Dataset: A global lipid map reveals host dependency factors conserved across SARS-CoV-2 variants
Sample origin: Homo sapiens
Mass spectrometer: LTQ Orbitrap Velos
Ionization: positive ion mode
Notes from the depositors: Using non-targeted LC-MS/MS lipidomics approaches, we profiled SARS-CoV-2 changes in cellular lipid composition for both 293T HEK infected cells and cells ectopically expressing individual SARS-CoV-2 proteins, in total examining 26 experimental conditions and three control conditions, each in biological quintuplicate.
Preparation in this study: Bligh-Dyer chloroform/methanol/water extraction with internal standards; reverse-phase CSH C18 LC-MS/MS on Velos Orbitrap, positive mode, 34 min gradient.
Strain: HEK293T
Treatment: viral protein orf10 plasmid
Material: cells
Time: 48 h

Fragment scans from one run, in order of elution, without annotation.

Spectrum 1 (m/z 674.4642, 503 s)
strong (>30%): 504.4231 531.3276 545.4317 571.4487 589.3806 601.3353 613.3787 614.3519 615.4482 631.5115 639.4991 656.3222 657.5439 662.9094 665.2966 674.4717
medium (5-30%): 184.1199 311.3851 335.7527 384.1757 463.5258 512.2917 532.1923 532.8733 542.3707 592.7305 600.5814 655.2177

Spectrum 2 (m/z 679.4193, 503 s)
strong (>30%): 662.5324
medium (5-30%): 483.3913 618.3462 660.6221 661.5036
weak (<5%): 299.3097 401.2451 402.3103 536.3373 539.3019 574.6761 597.1887 621.5579 643.6957 644.5029 650.9083

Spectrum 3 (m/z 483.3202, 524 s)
strong (>30%): 171.0510 227.1578 466.4422
medium (5-30%): 104.1000 125.0661 161.9440 213.1129 237.1009 301.2434 302.2699 310.2070 316.9450 329.3062 351.2484 353.1860 358.0746 397.3761 398.0154 401.1688 415.1638 422.4500 423.4517 424.4443 425.2278 427.0327 442.3193 464.3738 465.4677

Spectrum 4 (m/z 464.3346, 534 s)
strong (>30%): 310.3695 377.2214 446.3003
medium (5-30%): 447.2448
weak (<5%): 171.1262 375.9464 390.2748

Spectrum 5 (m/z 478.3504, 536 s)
strong (>30%): 102.1072 377.3419
medium (5-30%): 283.3503 301.3418 330.3029 418.3701 420.2424 430.5057 437.3351 442.2665 459.9674 460.7877 461.4294
weak (<5%): 181.0848 234.1031 262.3156 278.2031 290.1912 391.1897 393.2709 421.2833 431.1095 450.2666

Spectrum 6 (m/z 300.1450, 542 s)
strong (>30%): 300.1451
weak (<5%): 268.2649 275.8815 282.2774 283.2622

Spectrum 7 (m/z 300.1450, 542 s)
strong (>30%): 282.2590 283.2293
medium (5-30%): 227.1175 269.3299
weak (<5%): 123.1660 198.9854 228.0289 240.2539 253.2787 272.1920

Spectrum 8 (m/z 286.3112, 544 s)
strong (>30%): 286.3123
medium (5-30%): 268.2637

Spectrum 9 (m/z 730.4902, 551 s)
strong (>30%): 545.0784 583.3571 601.1112 713.5301
medium (5-30%): 343.3443 503.4280 527.3719 639.4706 669.6642 695.5002 712.2819
weak (<5%): 299.2843 309.2136 379.3472 397.1779 471.2894 488.7046 489.3760 543.5597 545.7749 599.5867 601.7968 656.8211 657.5325 714.7234

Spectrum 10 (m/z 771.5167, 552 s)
strong (>30%): 529.3723 530.2540 689.2134
medium (5-30%): 234.1405 337.4138 400.2645 420.2554 465.3788 466.0819 467.4686 585.6699 586.4170 642.5242 667.6033 711.4159 725.5255 735.5610 744.8348 753.5049
weak (<5%): 269.2271 324.0595 423.2601 475.5670 527.0599 628.0569 655.3864 683.8510 686.4330

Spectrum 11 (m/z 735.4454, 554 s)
strong (>30%): 457.3702 661.6010
medium (5-30%): 219.2186 301.2315 379.2272 399.2916 427.3370 436.1136 458.3470 631.6640 639.6110 653.2122 675.5545 679.8094 693.6799 717.4807
weak (<5%): 239.1023 477.4517 497.2197 527.4835 583.5190 599.3632 605.4737 647.7474 674.6358 677.5771 729.4237

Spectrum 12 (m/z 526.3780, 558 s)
strong (>30%): 184.0281 507.4027 508.4242
medium (5-30%): 185.0523
weak (<5%): 186.0496 506.4458 509.4400

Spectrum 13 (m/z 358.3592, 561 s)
strong (>30%): 88.1052 284.2522 298.2731 341.3389
medium (5-30%): 140.9785 273.0031

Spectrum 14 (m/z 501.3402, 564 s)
strong (>30%): 501.3394
weak (<5%): 175.2258 183.0990 227.1043 274.3240 304.6843 350.7080 453.3687 458.7602 471.2000 471.2616

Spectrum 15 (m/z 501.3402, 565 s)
strong (>30%): 357.3090 419.0315 441.3922 482.4070 483.4001 484.5148
medium (5-30%): 111.1167 129.0224 152.0387 218.0977 229.1920 238.2347 280.3511 310.3879 340.1990 413.3294 416.1502 419.8795 433.0142 442.2164 443.3505 454.6732 457.0691 459.3773 460.2188 464.8465 467.3480 468.4952

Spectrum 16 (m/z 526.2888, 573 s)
strong (>30%): 465.2358 526.2887
medium (5-30%): 167.9799 483.2485
weak (<5%): 185.9904

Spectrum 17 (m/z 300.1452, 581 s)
strong (>30%): 300.1452
weak (<5%): 95.1065 115.1331 145.0724 164.9676 172.1551 176.8027 200.0928 204.8238 268.2639 269.2677 271.0803 297.9273

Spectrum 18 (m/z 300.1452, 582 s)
strong (>30%): 282.3253 283.2986
medium (5-30%): 90.0980 133.1351 164.9635 170.1680 214.1315 256.2854 264.1197 281.3244
weak (<5%): 187.1716 239.1150 240.1486 240.9041

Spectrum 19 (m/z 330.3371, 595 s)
strong (>30%): 256.2093 288.2185 300.2095 330.3415

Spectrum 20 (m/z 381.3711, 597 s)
strong (>30%): 126.9302 150.8121 150.8985 155.0147 168.8757 222.9968 226.0073 241.2014 270.2768 320.1758 322.0286 324.0717 352.8630

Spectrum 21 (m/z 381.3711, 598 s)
strong (>30%): 363.3603 364.3855
medium (5-30%): 277.6921 299.0252 321.2269 323.2072
weak (<5%): 223.2224 263.0375 265.3230 331.3665 349.2776

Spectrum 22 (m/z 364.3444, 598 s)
strong (>30%): 272.3270 290.3153 346.3799
medium (5-30%): 253.3087 254.2889 271.3404 345.3743
weak (<5%): 270.2817

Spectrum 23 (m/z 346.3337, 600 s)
strong (>30%): 272.3407
medium (5-30%): 97.1110 98.1374 121.0768 135.1192 149.1219 290.3315
weak (<5%): 85.1010 100.0800 111.1206 114.1498 122.1411 136.1234 163.1916 166.1777

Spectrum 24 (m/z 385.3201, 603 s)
strong (>30%): 324.3267 385.3199

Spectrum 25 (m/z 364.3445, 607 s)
strong (>30%): 272.3080 290.3199 346.3595
medium (5-30%): 289.2460 345.3761
weak (<5%): 149.1416 248.1586 270.2716 347.3618

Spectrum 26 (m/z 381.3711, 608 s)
strong (>30%): 152.8322 236.1049 321.7235 352.2518 366.1844

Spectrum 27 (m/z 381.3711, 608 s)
strong (>30%): 363.3939 364.3300
medium (5-30%): 137.1399 171.1981 263.3303 266.9112 283.2598 293.2427 320.9743 323.0321 335.2629 337.0030 365.2864
weak (<5%): 132.0878 191.2021 223.1719 230.8719 241.2587 251.1890 269.2647 276.1449 349.4255 366.7556

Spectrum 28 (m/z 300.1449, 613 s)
strong (>30%): 300.1449
weak (<5%): 106.1435 146.0614 184.0594 207.2304 251.9008 268.2646 269.2688

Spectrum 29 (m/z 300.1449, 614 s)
strong (>30%): 282.3351 283.3335
medium (5-30%): 228.2843 240.1477 265.1613 269.3130 272.2542
weak (<5%): 93.1007 136.1035 183.9666 212.7773 281.2753

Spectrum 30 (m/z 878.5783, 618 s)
strong (>30%): 693.3954 731.4597 749.4132
medium (5-30%): 527.4632 581.1161 605.6405 637.2249 675.4986 692.6016 748.2051 787.6200 797.5591 805.5979 843.7043
weak (<5%): 583.5875 679.5739 725.5227 732.3863 746.3467 752.2421 761.2141 788.3878 793.3951 796.2799 806.5387 835.2300 840.6486 861.7502

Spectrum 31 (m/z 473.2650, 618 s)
strong (>30%): 415.2301 417.2141 455.2168 456.3465
medium (5-30%): 130.0682 147.0752 153.1880 155.0983 181.1800 265.2323 315.2253 317.1607 325.0927 329.3456 337.2682 338.2301 387.2697 388.0642 391.9700 399.8226 405.0040 413.2837 431.4323 437.3857 454.3152 458.5226
weak (<5%): 189.1730 441.5231

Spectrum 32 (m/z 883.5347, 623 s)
strong (>30%): 605.3788 661.5236
medium (5-30%): 575.5442 583.4630 606.4568 623.6318 631.5415 639.5426 662.5023 801.2109 840.6669 841.6728 870.3694
weak (<5%): 576.5031 825.2068 865.4159

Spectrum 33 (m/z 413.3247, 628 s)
strong (>30%): 269.2238 353.2556 395.4624
medium (5-30%): 129.0519 173.1186 175.1431 197.1990 227.1648 253.2505 255.2025 265.2766 285.2829 301.2802 309.2797 313.2286 314.3647 315.3195 331.2785 341.3196 342.3466 355.2485 366.8997 394.1596 396.4111 397.4146 400.0626
weak (<5%): 130.0333 354.3460

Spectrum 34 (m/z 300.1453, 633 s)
strong (>30%): 268.2768 282.3381 283.2767
medium (5-30%): 190.2460 204.0363 217.9681 227.2041 232.1829 240.2463 258.7239 269.3007
weak (<5%): 98.0803 100.0219 185.1771 196.1842 198.0267 213.1853 214.9366

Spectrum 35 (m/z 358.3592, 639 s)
strong (>30%): 268.3074 339.3304 340.2875
medium (5-30%): 106.1187 145.0351
weak (<5%): 88.1113 285.3078 296.3118 312.3902 341.1029

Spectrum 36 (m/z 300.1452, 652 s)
strong (>30%): 300.1445
weak (<5%): 220.7857 268.2635 269.2672 282.2441 282.2784

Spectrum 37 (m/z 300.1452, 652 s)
strong (>30%): 282.2845 283.2701
medium (5-30%): 88.0973 165.1847 194.1140 236.2260 237.2281 239.2895 240.2781 258.2151 259.0154 281.3452
weak (<5%): 99.1324 140.1577 166.1586 199.1089 257.3122

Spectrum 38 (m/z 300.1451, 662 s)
strong (>30%): 300.1451
weak (<5%): 101.1173 102.9903 268.2643 269.2669

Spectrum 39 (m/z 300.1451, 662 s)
strong (>30%): 268.2413 282.2855 283.2654
medium (5-30%): 88.0562 240.1873 243.1752 265.1655 269.2996
weak (<5%): 102.1178 126.0812 178.1560 186.0797

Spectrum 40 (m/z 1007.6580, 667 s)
strong (>30%): 925.4978
medium (5-30%): 293.0295 615.7933 629.2045 687.5748 702.3295 755.6635 789.6647 793.6941 847.3602 866.9112 868.7060 893.8647 926.4675 945.2836 947.5715 949.1847 950.2028 954.9628 957.4976 989.7328
weak (<5%): 703.0251 731.7815 891.5453 961.7104 965.4948

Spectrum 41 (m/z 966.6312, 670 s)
strong (>30%): 881.6973 884.7947 893.8519 908.4607 923.3112 949.7964
medium (5-30%): 534.4187 572.5929 639.4291 678.2214 709.4556 746.4893 747.3463 777.2410 816.6453 818.5864 834.5710 850.7098 875.7368 878.6049 883.1006 883.9324 899.8766 909.5782 930.6187 931.5491 947.6536
weak (<5%): 702.6477

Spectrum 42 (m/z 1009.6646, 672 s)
strong (>30%): 703.3774 820.5448 924.6204 926.2845 928.4363 949.4186 957.1900 991.9200
medium (5-30%): 451.2828 468.0475 525.4274 551.1082 609.4311 754.6814 768.2596 781.4709 866.2939 876.5421 879.6964 893.6320 920.5397 927.5317 961.0828 973.2974 974.7096 983.5317 992.7983 1005.7885

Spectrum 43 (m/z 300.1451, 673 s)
strong (>30%): 282.2782
medium (5-30%): 199.2211 203.1158 226.2180 273.3000 285.8567
weak (<5%): 123.0509 172.0870 200.1017 212.2480 259.2592

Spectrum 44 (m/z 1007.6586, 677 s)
strong (>30%): 533.3741 627.1585 685.8056 811.5118 837.5162 892.3743 893.4564 923.2335 925.5115 947.5167 948.8954 949.7836 963.6941
medium (5-30%): 446.7941 559.4932 583.3253 624.8889 640.5923 659.2373 840.1451 878.7567 889.5710 921.1964 962.4592 973.7689 979.7407 997.0063
weak (<5%): 730.3687

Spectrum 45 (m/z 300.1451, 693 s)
strong (>30%): 268.2140 282.3290 283.3012
medium (5-30%): 109.1341 181.2143 213.1252 273.2429
weak (<5%): 101.1111 126.0750 132.8719 141.1841 186.2196 190.1361 202.2130 271.1466

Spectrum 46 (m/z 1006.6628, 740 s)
strong (>30%): 653.2733 709.2172 765.2933 821.4604
medium (5-30%): 543.3569 599.4100 675.3876 708.0435 710.0518 731.5278 747.3922 763.0258 764.0711 803.1421 803.7545 820.1073 820.7501 877.4415 921.5450
weak (<5%): 619.0335 635.4167 652.1945 755.1143 822.1826 899.8113 932.2657 933.6307 949.1108

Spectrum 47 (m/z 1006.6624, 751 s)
strong (>30%): 599.4653 709.3160 765.3796 821.4084 877.4431
medium (5-30%): 309.2139 438.3353 619.3004 644.3583 675.3441 731.3619 747.3531 790.5263 803.5217 820.3430 857.4196 858.4135 864.2961 872.6983 886.5765 891.2830 903.1639 931.0081 945.6276 947.2258 948.5833 988.5840
weak (<5%): 847.0856

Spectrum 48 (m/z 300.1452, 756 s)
strong (>30%): 268.3177
medium (5-30%): 137.8899 227.2816 241.0922 258.1579 269.3238 281.3539 283.2361
weak (<5%): 88.1184 95.0256 99.1046 130.0936 163.1254 178.0026 183.1811 200.0850 226.2621

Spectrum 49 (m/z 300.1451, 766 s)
strong (>30%): 282.2744 283.2864
medium (5-30%): 170.1749 189.2319 214.9252 253.2299 256.2422 269.2334 272.2515 281.2951
weak (<5%): 67.0350 80.0905

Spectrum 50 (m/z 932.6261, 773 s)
strong (>30%): 481.8058 547.2679 792.7798 850.6342 874.8443 875.6528 876.6891 914.6616 921.3665
medium (5-30%): 228.2546 308.9323 463.3599 474.4797 496.8516 578.0984 640.8727 647.4706 650.4866 651.7485 672.6653 691.3314 787.5862 819.7047 847.8711 872.5825 882.6425 889.0737 890.4617

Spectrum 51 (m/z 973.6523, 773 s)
strong (>30%): 463.3115 555.0765 555.8895 617.2565 955.4722
medium (5-30%): 464.5276 571.0967 636.3867 758.5983 842.8575 873.7646 882.6422 888.4551 891.2251 892.0193 896.0588 899.9203 913.8230 915.5427 917.7178 945.5942 956.6414
weak (<5%): 874.5343
